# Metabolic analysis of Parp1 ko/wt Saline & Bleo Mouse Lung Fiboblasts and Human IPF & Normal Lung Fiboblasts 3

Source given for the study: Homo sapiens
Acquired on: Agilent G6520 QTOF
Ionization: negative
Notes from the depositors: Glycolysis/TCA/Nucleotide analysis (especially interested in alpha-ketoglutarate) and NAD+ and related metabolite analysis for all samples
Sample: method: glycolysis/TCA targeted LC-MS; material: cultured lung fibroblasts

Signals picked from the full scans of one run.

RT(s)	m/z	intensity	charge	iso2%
96	794.167	3.5e4	-	-
96	943.202	1.4e4	-	-
96	946.199	3.3e3	1	-
97	719.147	5.6e4	1	82
97	357.013	4.3e3	-	-
98	373.048	1.2e4	1	26
98	447.064	6.2e3	1	31
98	572.478	4.9e3	1	48
99	645.128	4.8e4	1	78
99	571.109	3.1e4	1	70
99	371.065	1.1e4	1	-
100	437.288	3.9e3	1	19
100	359.058	3.7e3	-	-
100	423.069	3.1e3	-	-
110	530.300	1.5e4	1	40
110	556.325	7.9e3	1	100
111	554.344	3.1e4	1	-
111	582.375	1.5e4	1	-
111	580.357	4.9e3	1	-
112	578.337	3.4e3	1	-
113	578.341	3.7e3	1	-
115	431.033	3.3e3	-	-
117	814.555	3.7e3	1	-
118	1015.223	1.5e4	1	-
118	1089.242	7.0e3	-	-
118	788.543	6.6e3	1	-
118	838.559	5.3e3	1	-
118	357.013	5.2e3	-	-
119	239.059	1.1e6	1	-
119	223.028	7.1e5	1	12
119	314.078	2.3e5	-	-
119	149.009	1.7e5	-	-
119	91.022	1.5e5	-	-
119	790.559	1.2e5	1	-
119	818.589	7.7e4	1	-
119	167.038	7.4e4	1	2
119	816.573	4.5e4	1	-
119	840.573	3.8e4	1	40
119	316.076	2.8e4	-	-
119	868.605	2.2e4	1	-
119	242.058	2.0e4	-	-
119	1017.221	2.0e4	1	48
119	864.574	1.9e4	1	-
119	866.587	1.4e4	1	-
119	1091.240	1.1e4	1	49
119	1090.241	8.1e3	-	-
119	795.562	8.1e3	-	-
119	892.605	5.7e3	1	-
119	824.579	4.6e3	1	-
119	1165.259	4.5e3	1	66
119	221.049	3.9e3	-	-
120	764.543	2.7e4	1	-
120	844.603	1.9e4	1	-
120	846.620	1.2e4	1	31
120	826.589	4.2e3	-	-
120	716.525	3.3e3	1	-
120	894.616	3.3e3	1	-
121	804.589	4.2e3	1	65
121	718.539	3.3e3	1	28
122	792.573	1.6e5	1	17
122	820.592	1.6e4	1	22
122	748.527	3.8e3	1	-
123	703.550	3.9e4	-	-
123	761.580	2.4e4	1	29
123	653.533	1.9e4	-	-
123	871.685	1.2e4	1	-
123	679.534	1.2e4	-	-
123	681.566	1.1e4	-	-
123	610.540	1.0e4	1	15
123	651.517	1.0e4	-	-
123	654.546	1.0e4	-	-
123	776.569	7.0e3	1	91
123	627.511	6.6e3	1	-
123	594.508	6.1e3	1	-
123	629.492	4.9e3	-	-
123	789.587	4.8e3	-	-
123	655.535	4.6e3	-	-
123	702.556	4.3e3	-	-
123	746.513	4.1e3	1	-
123	750.542	3.8e3	1	38
123	729.565	3.3e3	1	-
124	706.633	4.3e4	1	21
124	596.524	4.0e4	1	17
124	704.602	2.9e4	1	-
124	625.507	7.9e3	-	-
124	699.528	7.3e3	1	105
124	678.592	6.8e3	-	-
124	677.527	6.0e3	-	-
124	758.576	5.9e3	1	34
124	722.510	4.5e3	1	-
124	727.552	4.4e3	-	-
124	624.555	4.0e3	-	-
124	748.532	3.5e3	1	-
124	808.650	3.4e3	-	-
125	437.289	1.2e4	1	22
125	93.020	6.1e3	-	-
125	652.532	4.9e3	-	-
125	648.622	3.3e3	-	-
126	536.503	1.6e4	1	15
126	675.516	9.0e3	1	-
126	698.557	5.4e3	-	-
126	550.518	4.1e3	1	-
126	227.023	4.1e3	-	-
126	413.283	3.8e3	-	-
127	59.014	1.3e4	-	-
127	644.596	9.6e3	-	-
127	285.221	4.8e3	1	-
127	461.289	4.7e3	-	-
127	473.217	3.9e3	1	-
127	279.232	3.3e3	-	-
133	165.040	9.4e5	1	-
133	313.078	8.2e5	-	-
133	297.046	1.5e5	1	20
133	315.076	1.4e5	-	-
133	241.057	1.2e5	-	-
133	371.064	1.6e4	1	-
133	445.185	1.1e4	-	-
133	415.304	1.0e4	-	-
133	281.248	7.2e3	1	-
133	389.289	6.1e3	-	-
133	447.064	5.6e3	-	-
133	303.232	5.0e3	-	-
134	150.009	2.2e4	-	-
134	646.612	1.5e4	1	-
134	151.006	1.3e4	-	-
134	373.049	1.2e4	-	-
134	359.059	6.4e3	-	-
134	645.599	5.0e3	-	-
135	92.023	1.1e4	-	-
135	317.074	9.0e3	-	-
135	300.041	6.9e3	-	-
135	243.056	5.6e3	-	-
136	446.188	3.1e3	-	-
137	374.049	3.7e3	-	-
138	253.090	4.1e3	-	-
144	682.586	3.5e4	1	43
145	572.479	4.0e4	1	44
145	680.571	1.9e4	-	-
145	586.495	9.6e3	1	44
145	679.508	9.2e3	-	-
145	656.557	3.8e3	-	-
145	600.509	3.6e3	-	-
146	867.186	9.8e4	1	104
146	943.203	4.2e4	1	44
146	941.205	3.6e4	1	-
146	570.465	4.3e3	-	-
146	421.141	3.2e3	1	-
147	719.148	2.2e5	1	84
147	645.129	1.9e5	1	75
147	793.167	1.8e5	1	94
147	571.110	1.1e5	1	70
148	497.090	4.3e4	1	57
148	423.073	1.0e4	1	51
148	501.087	6.5e3	1	15
150	119.035	2.4e5	1	-
150	727.993	1.6e4	1	-
150	966.996	1.6e4	1	6
150	855.977	1.3e4	1	34
150	827.985	5.1e3	1	-
150	581.957	3.6e3	-	-
151	955.972	4.7e5	1	33
151	982.994	1.5e4	1	5
151	940.000	1.5e4	1	6
151	116.927	6.7e3	1	-
151	1033.987	4.0e3	1	-
152	996.011	2.0e5	1	4
152	768.527	4.1e4	1	-
152	479.219	2.4e4	1	31
152	530.300	1.5e4	1	37
152	796.547	7.1e3	1	-
152	558.330	6.6e3	1	31
152	896.016	6.3e3	1	-
152	741.508	3.6e3	-	-
153	123.044	3.3e4	1	-
153	297.047	1.7e4	-	-
153	121.031	1.4e4	-	-
153	409.310	1.0e4	1	-
154	554.344	3.9e4	1	-
154	229.086	2.5e4	1	-
154	153.055	1.7e4	1	-
154	582.376	1.5e4	1	13
154	233.154	1.2e4	-	-
154	199.075	7.1e3	1	-
154	840.569	6.5e3	1	-
154	596.524	6.0e3	1	-
154	817.574	5.6e3	-	-
154	580.358	5.6e3	-	-
154	814.540	4.2e3	1	-
154	480.306	3.9e3	-	-
154	704.608	3.6e3	1	-
154	552.329	3.5e3	1	-
155	761.562	1.8e4	-	-
155	818.584	1.5e4	1	-
155	802.572	1.3e4	1	60
155	786.511	1.1e4	1	-
155	800.558	8.5e3	1	-
155	798.545	6.3e3	1	-
155	868.605	3.4e3	-	-
156	774.543	3.1e5	1	-
156	772.528	2.3e5	1	-
